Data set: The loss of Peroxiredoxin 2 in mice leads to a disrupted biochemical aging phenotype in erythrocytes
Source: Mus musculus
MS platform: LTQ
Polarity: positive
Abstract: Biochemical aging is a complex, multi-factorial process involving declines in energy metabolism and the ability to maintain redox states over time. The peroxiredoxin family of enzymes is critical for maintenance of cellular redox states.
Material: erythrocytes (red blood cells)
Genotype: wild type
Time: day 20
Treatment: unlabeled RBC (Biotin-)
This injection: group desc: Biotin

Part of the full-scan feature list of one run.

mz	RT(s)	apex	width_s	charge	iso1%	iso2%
612.0	292	8.6e4	1	-	-	-
703.7	292	8.4e4	2	-	-	-
594.6	292	8.3e4	2	-	-	-
607.2	292	7.6e4	3	-	-	-
290.3	292	7.4e4	2	-	-	-
618.3	292	8.0e4	2	-	-	-
186.2	293	4.8e5	2	1	16	-
394.5	293	1.1e5	5	-	-	-
418.2	294	1.1e5	2	-	-	-
403.9	294	8.8e4	3	1	32	-
225.2	295	1.4e5	2	1	20	-
218.1	295	6.9e4	2	-	-	-
344.3	296	1.9e5	2	-	-	-
288.3	296	1.7e5	2	1	21	-
304.3	296	9.3e4	2	-	-	-
498.2	296	7.3e4	2	1	24	-
547.3	296	9.2e4	2	1	31	12
542.2	296	7.6e4	2	1	31	-
377.3	297	8.2e4	2	-	-	-
347.0	298	1.5e5	2	-	-	-
348.0	298	6.9e4	2	-	-	-
346.0	298	9.3e4	2	-	-	-
411.4	299	1.0e5	6	-	-	-
332.3	302	1.1e5	3	-	-	-
411.7	302	8.2e4	6	-	-	-
248.0	302	1.7e5	2	1	24	21
231.2	302	9.1e4	3	-	-	-
292.1	302	2.0e5	2	1	21	-
297.2	302	1.1e5	2	-	-	-
372.3	303	9.8e4	2	-	-	-
326.5	303	7.3e4	2	-	-	-
102.2	304	3.3e5	113	-	-	-
300.2	304	2.3e5	2	1	30	-
263.9	304	1.6e5	2	1	20	-
269.2	304	1.5e5	2	1	28	-
215.2	304	1.1e5	2	-	-	-
398.3	304	7.6e4	2	-	-	-
232.1	304	2.7e5	2	1	20	-
302.3	305	4.5e5	1	1	23	-
424.4	305	1.9e5	1	1	30	-
448.4	305	1.3e5	2	1	33	-
254.1	305	1.2e5	2	-	-	-
291.2	305	1.0e5	2	-	-	-
372.4	305	1.5e5	1	1	26	-
402.4	305	1.2e5	3	1	22	10
431.9	306	3.4e6	2	1	24	5
437.2	306	6.4e5	2	1	31	-
474.0	306	2.2e5	2	1	33	-
446.2	306	8.4e4	2	1	37	-
851.8	306	8.0e4	2	1	26	-
234.1	306	8.5e4	6	-	-	-
813.4	306	7.4e4	2	1	48	23
400.4	306	1.4e6	2	1	26	-
239.2	306	9.9e4	2	-	-	-
217.1	306	7.7e4	5	-	-	-
416.4	307	1.6e5	2	-	-	-
330.1	307	8.3e4	2	-	-	-
426.4	307	5.3e5	2	1	28	-
417.2	307	3.4e5	2	-	-	-
419.1	307	3.1e5	6	-	-	-
422.2	307	1.0e5	2	-	-	-
421.2	307	8.0e4	2	-	-	-
423.3	307	7.4e4	2	-	-	-
441.3	308	1.5e5	6	1	38	-
394.5	308	1.5e5	4	-	-	-
411.7	308	9.5e4	3	-	-	-
430.4	308	2.7e5	1	1	37	-
262.0	308	2.9e6	2	1	15	2
245.1	308	1.1e6	2	-	-	-
267.2	308	8.1e5	2	1	15	-
510.8	308	2.2e5	2	1	17	-
660.8	308	9.0e4	2	-	-	-
685.1	308	8.3e4	2	-	-	-
362.2	309	1.1e5	4	1	33	-
216.1	309	9.3e4	3	-	-	-
367.3	309	9.0e4	2	-	-	-
428.4	309	4.8e5	1	1	25	-
404.0	309	1.4e5	2	1	19	-
387.3	309	9.5e4	2	-	-	-
409.2	309	9.1e4	3	-	-	-
277.1	310	4.4e5	2	-	-	-
418.4	310	1.2e5	2	-	-	-
542.4	310	1.0e5	2	-	-	-
246.0	310	4.6e6	2	1	14	2
277.9	310	2.9e6	2	1	15	3
229.1	310	1.4e6	2	1	16	3
283.2	310	1.3e6	2	1	16	5
228.4	310	3.9e5	2	-	-	-
251.2	310	3.7e5	2	1	20	-
260.0	310	1.1e5	2	-	-	-
276.2	310	8.0e4	2	-	-	-
762.3	310	2.4e5	1	1	51	-
368.3	311	8.2e4	5	-	-	-
354.2	311	1.4e7	2	1	18	3
359.3	311	5.0e6	2	1	18	3
336.9	311	6.8e5	2	1	15	-
732.3	311	1.1e5	2	1	65	-
375.2	311	8.7e4	3	-	-	-
384.2	311	2.2e5	2	1	27	-
389.3	311	1.6e5	2	-	-	-
324.4	312	2.6e7	2	1	22	3
323.6	312	3.2e6	2	-	-	-
346.3	312	3.0e6	2	1	18	3
647.1	312	2.0e6	2	1	46	5
669.2	312	1.5e6	2	1	41	10
646.3	312	5.7e5	2	-	-	-
668.4	312	4.2e5	2	-	-	-
377.2	312	3.6e5	2	-	-	-
322.4	312	3.0e5	2	-	-	-
377.9	312	2.8e5	2	-	-	-
345.3	312	2.7e5	2	-	-	-
376.2	312	1.7e5	2	-	-	-
764.3	312	1.7e5	4	1	51	14
645.2	312	1.0e5	2	-	-	-
418.5	312	9.5e4	3	-	-	-
341.0	312	7.6e4	1	1	27	-
383.0	312	1.8e5	2	-	-	-
321.5	312	1.7e5	2	-	-	-
740.3	312	7.4e4	3	-	-	-
746.3	313	1.1e6	2	1	43	15
778.0	313	1.6e5	2	1	36	-
768.4	313	1.2e5	1	-	-	-
276.0	313	9.5e4	2	-	-	-
278.2	314	7.8e4	2	-	-	-
297.3	314	1.4e5	2	1	23	-
760.3	314	1.2e5	2	1	41	-
366.4	314	7.3e4	5	-	-	-
260.1	315	2.4e5	2	1	19	-
367.3	315	1.3e5	2	-	-	-
243.2	315	1.2e5	2	-	-	-
362.1	315	1.0e5	2	-	-	-
259.4	315	1.0e5	2	-	-	-
292.0	315	9.9e4	2	-	-	-
258.1	315	8.8e4	2	-	-	-
424.1	315	1.5e5	5	1	29	-
546.2	315	1.0e5	2	1	47	15
445.3	316	2.0e5	5	1	26	-
774.3	316	1.4e5	2	1	43	-
422.4	316	1.0e5	3	-	-	-
862.0	316	9.4e4	4	-	-	-
866.9	316	8.0e4	3	1	61	-
439.4	316	1.8e5	4	-	-	-
857.6	316	1.3e5	5	-	-	-
330.0	317	7.3e5	2	1	17	6
423.1	317	5.4e5	4	-	-	-
863.0	317	2.9e5	4	1	49	19
313.1	317	2.3e5	2	1	24	-
322.3	317	2.2e5	2	-	-	-
329.2	317	1.9e5	2	-	-	-
335.2	317	1.7e5	2	-	-	-
752.8	317	1.3e5	1	1	71	-
372.0	317	1.1e5	2	-	-	-
747.2	317	9.4e4	3	-	-	-
756.6	317	9.2e4	2	-	-	-
336.4	317	7.2e4	5	-	-	-
435.2	317	3.3e5	6	-	-	-
858.3	317	2.3e5	3	-	-	-
477.9	317	2.1e5	5	1	30	-
436.1	317	1.8e5	3	1	44	30
439.8	317	1.3e5	5	-	-	-
481.9	317	7.6e4	5	1	46	-
419.1	317	1.2e6	5	1	29	-
859.0	317	4.7e5	4	1	51	30
441.3	317	3.9e5	6	1	31	-
435.7	317	3.4e5	5	1	24	-
852.7	317	1.2e5	3	-	-	-
290.1	317	7.1e4	2	-	-	-
279.0	318	6.4e5	1	1	16	5
853.4	318	2.2e5	3	1	68	-
301.2	318	1.9e5	1	-	-	-
718.8	318	1.2e5	2	1	38	-
337.9	318	1.1e5	2	-	-	-
713.2	318	8.6e4	2	-	-	-
295.5	318	8.2e4	2	1	28	-
834.9	318	1.4e5	6	1	63	-
376.1	318	1.3e5	2	-	-	-
274.0	319	4.2e5	2	1	20	-
257.1	319	2.3e5	2	-	-	-
399.2	319	1.8e5	2	-	-	-
311.3	319	1.5e5	2	1	27	-
421.2	319	9.9e4	4	-	-	-
305.4	319	7.8e4	2	-	-	-
273.2	319	7.4e4	9	-	-	-
386.2	319	7.2e4	3	-	-	-
200.2	319	8.4e4	2	-	-	-
727.6	319	7.0e4	3	-	-	-
411.7	320	1.1e5	6	1	41	-
405.3	321	1.6e5	2	1	38	-
376.1	321	1.6e5	2	-	-	-
381.3	321	1.3e5	3	-	-	-
436.2	321	8.7e4	1	-	-	-
410.3	321	8.1e4	6	-	-	-
292.1	321	7.2e4	2	-	-	-
400.1	321	4.6e5	2	-	-	-
290.1	321	2.1e5	2	1	27	-
401.3	322	2.1e5	4	1	36	24
638.6	322	1.1e5	2	-	-	-
396.1	322	7.3e5	3	1	26	7
550.7	322	2.0e5	2	1	36	-
344.1	322	9.1e4	2	-	-	-
380.2	322	1.6e5	2	-	-	-
288.1	322	9.7e4	2	-	-	-
302.1	322	9.6e4	2	-	-	-
382.2	322	8.5e4	4	-	-	-
385.3	322	7.4e4	5	-	-	-
520.1	323	3.1e5	2	1	35	-
304.1	323	2.8e5	2	1	22	-
300.1	323	7.2e4	7	-	-	-
804.5	323	8.5e4	3	-	-	-
214.3	324	2.7e5	2	1	20	-
348.0	324	1.2e5	2	-	-	-
810.6	324	7.5e4	3	-	-	-
805.5	324	7.4e4	4	-	-	-
782.4	324	1.6e5	5	1	51	-
472.1	325	4.3e5	2	1	29	7
477.4	325	2.3e5	2	-	-	-
525.4	325	1.8e5	3	-	-	-
380.2	325	1.7e5	2	-	-	-
811.4	325	1.2e5	20	-	-	-
400.2	325	9.7e4	2	-	-	-
130.2	325	8.6e4	29	-	-	-
526.1	326	1.6e6	1	1	28	7
548.3	326	2.7e5	1	1	32	-
444.2	326	9.3e4	4	-	-	-
302.1	326	8.1e4	3	-	-	-
544.2	326	4.0e5	2	1	29	-
470.2	326	1.8e5	2	1	44	-
566.3	326	1.3e5	2	1	29	-
502.1	326	2.6e6	2	1	27	7
524.3	326	3.3e5	2	-	-	-
438.3	326	8.6e4	2	-	-	-
520.3	327	6.1e5	2	1	25	-
542.3	327	2.0e5	2	-	-	-
450.2	327	8.8e4	2	-	-	-
426.1	327	3.6e5	3	1	36	-
478.1	327	2.0e5	2	-	-	-
318.1	327	1.3e5	3	1	31	-
810.3	327	9.6e4	3	-	-	-
766.5	327	8.5e4	3	1	59	-
678.3	328	1.6e5	2	-	-	-
722.4	328	1.5e5	2	1	55	19
411.3	328	1.2e5	14	-	-	-
431.3	328	1.2e5	3	1	37	-
400.2	328	9.1e4	2	-	-	-
553.8	328	7.2e4	2	-	-	-
414.2	328	6.6e5	3	1	31	6
528.2	328	3.6e5	2	1	31	-
590.3	328	2.6e5	2	1	44	11
595.5	328	9.5e4	2	-	-	-
814.5	328	9.3e4	9	-	-	-
383.3	328	7.9e4	2	-	-	-
639.4	328	7.6e4	2	1	34	-
458.2	328	5.6e5	2	1	26	7
419.3	328	4.3e5	3	-	-	-
546.3	328	3.3e5	2	1	37	-
463.4	328	2.6e5	2	1	30	-
507.3	328	1.8e5	2	1	32	19
382.2	328	1.4e5	2	-	-	-
551.4	328	1.1e5	2	1	54	-
413.5	328	1.1e5	4	-	-	-
307.0	329	1.5e6	2	1	19	4
365.9	329	3.7e5	3	-	-	-
323.6	329	3.3e5	2	-	-	-
634.4	329	2.5e5	3	1	36	15
370.1	329	2.1e5	2	1	37	-
322.3	329	9.8e4	3	-	-	-
375.3	329	9.3e4	3	-	-	-
470.1	329	5.1e5	1	1	24	-
329.3	329	3.7e5	2	1	30	-
475.4	329	9.8e4	1	-	-	-
161.0	329	6.9e4	22	-	-	-
828.6	330	1.5e5	2	1	67	-
850.3	330	7.2e4	2	1	54	-
101.2	330	8.6e4	45	-	-	-
302.1	330	8.1e4	2	-	-	-
303.2	330	8.0e4	2	-	-	-
496.3	331	6.3e5	2	1	29	-
361.5	331	1.3e5	4	-	-	-
428.2	331	6.3e5	2	1	29	7
454.1	331	3.3e5	2	1	24	-
518.3	331	2.1e5	2	-	-	-
420.3	331	1.8e5	5	-	-	-
425.4	331	1.7e5	2	-	-	-
472.3	331	8.1e4	2	-	-	-
722.1	331	1.4e5	3	1	45	-
433.4	331	1.4e5	3	-	-	-
362.1	332	3.9e5	2	1	31	-
345.1	332	1.5e5	3	-	-	-
679.5	332	1.0e5	7	-	-	-
484.2	332	7.8e4	2	-	-	-
522.3	332	2.8e5	2	1	34	13
663.3	332	2.8e5	4	1	49	-
332.0	332	1.5e5	2	1	36	19
638.3	332	1.4e5	4	-	-	-
367.3	332	1.3e5	3	-	-	-
530.2	333	1.2e6	2	1	28	6
837.6	333	6.5e5	2	1	52	21
544.3	333	6.2e5	2	1	39	9
480.2	333	5.2e5	2	1	23	9
680.1	333	2.5e5	4	1	51	19
552.3	333	2.2e5	2	1	28	-
836.5	333	2.0e5	2	-	-	-
816.5	333	1.6e5	6	-	-	-
469.4	333	1.6e5	3	-	-	-
612.2	333	1.5e5	5	1	51	-
685.4	333	1.2e5	2	1	40	18
790.3	333	9.0e4	5	1	54	-
463.5	333	8.9e4	4	-	-	-
648.3	333	8.2e4	3	1	47	-
834.4	333	8.2e4	2	1	80	-
824.2	333	7.9e4	2	-	-	-
518.3	333	1.7e6	1	1	26	5
756.4	333	5.8e5	1	1	47	17
728.5	333	1.2e5	2	-	-	-
586.2	333	9.6e4	2	-	-	-
812.4	333	9.5e4	23	-	-	-
243.2	333	9.1e4	2	1	19	-
856.5	333	8.4e4	3	1	45	23
378.3	333	8.1e4	2	-	-	-
810.6	333	7.4e4	3	-	-	-
496.4	333	1.0e6	1	1	28	6
464.1	333	3.3e5	3	1	31	-
340.2	333	1.1e5	1	-	-	-
356.2	334	1.6e5	4	1	37	-
292.2	334	9.9e4	2	1	16	17
336.3	334	8.9e4	2	-	-	-
380.2	334	8.7e4	3	-	-	-
447.4	334	3.4e5	2	1	24	-
442.1	335	2.1e6	2	1	28	4
484.0	335	9.1e4	2	-	-	-
522.4	335	1.6e5	2	-	-	-
270.3	335	7.9e4	2	-	-	-
346.2	335	9.8e4	6	-	-	-
734.4	336	3.4e5	4	1	43	-
706.5	336	1.8e5	4	1	52	-
694.4	336	8.3e4	2	-	-	-
650.4	336	8.4e4	2	1	38	19
806.4	337	6.4e5	3	1	54	19
703.4	337	5.9e5	3	1	42	14
829.5	337	9.9e4	6	-	-	-
725.5	337	1.8e5	5	1	40	-
764.3	338	1.5e5	4	1	53	-
723.6	338	1.1e5	2	-	-	-
456.1	338	1.4e7	2	1	25	4
461.4	338	1.9e6	2	1	25	5
439.2	338	4.1e5	2	1	30	-
498.0	338	3.6e5	2	1	36	9
497.4	338	9.5e4	2	-	-	-
892.6	338	7.1e4	2	-	-	-
897.7	338	3.6e5	2	-	-	-
638.3	340	1.2e5	3	1	38	19
752.8	340	1.1e5	3	-	-	-
828.5	340	2.2e5	3	1	59	-
330.1	340	1.6e5	2	1	28	-
752.4	340	1.3e5	3	-	-	-
722.1	340	1.0e5	4	1	53	-
830.5	341	1.2e5	3	1	48	-
418.4	341	1.0e5	5	-	-	-
329.5	341	9.4e4	2	-	-	-
728.6	341	9.1e4	5	-	-	-
411.4	341	1.0e5	3	-	-	-
837.6	341	5.3e5	4	1	46	-
754.5	342	1.9e6	4	1	43	15
854.4	342	2.3e5	4	1	54	25
353.7	342	1.4e5	2	-	-	-
441.3	342	1.2e5	8	-	-	-
732.5	342	6.1e5	3	1	48	-
832.4	342	1.2e5	4	1	68	-
766.4	342	9.3e4	4	1	51	-
470.2	343	1.3e6	2	1	33	7
475.4	343	5.5e5	2	1	29	6
815.5	343	2.9e5	4	1	58	23
453.3	343	8.9e4	2	-	-	-
834.5	343	8.5e4	4	1	61	-
790.3	343	1.2e6	3	1	54	16
760.5	343	3.2e5	4	1	51	-
643.6	343	1.4e5	4	1	48	17
727.6	343	1.1e5	5	-	-	-
751.5	343	7.0e4	4	-	-	-
812.4	343	2.4e5	3	1	70	-
795.4	344	8.2e4	4	1	65	30
406.4	344	8.0e4	3	-	-	-
546.3	344	5.8e5	2	1	34	-
524.4	344	3.0e5	2	1	37	8
804.5	344	1.5e6	3	1	54	14
548.1	344	3.7e5	2	1	35	-
563.4	344	1.4e5	2	1	36	18
399.1	344	9.1e4	2	1	24	-
839.6	346	1.1e5	4	1	65	-
782.5	346	1.5e6	8	1	46	13
440.1	346	2.0e5	2	-	-	-
370.1	347	1.4e5	2	-	-	-
484.1	348	1.8e6	2	1	28	5
489.4	348	2.2e5	2	1	30	7
740.3	348	4.4e5	4	1	43	14
369.4	350	7.1e4	3	-	-	-
370.1	351	3.3e5	2	1	27	8
102.2	351	2.7e5	8	1	8	-
412.0	351	9.0e4	4	-	-	-
130.2	351	7.6e4	10	1	17	-
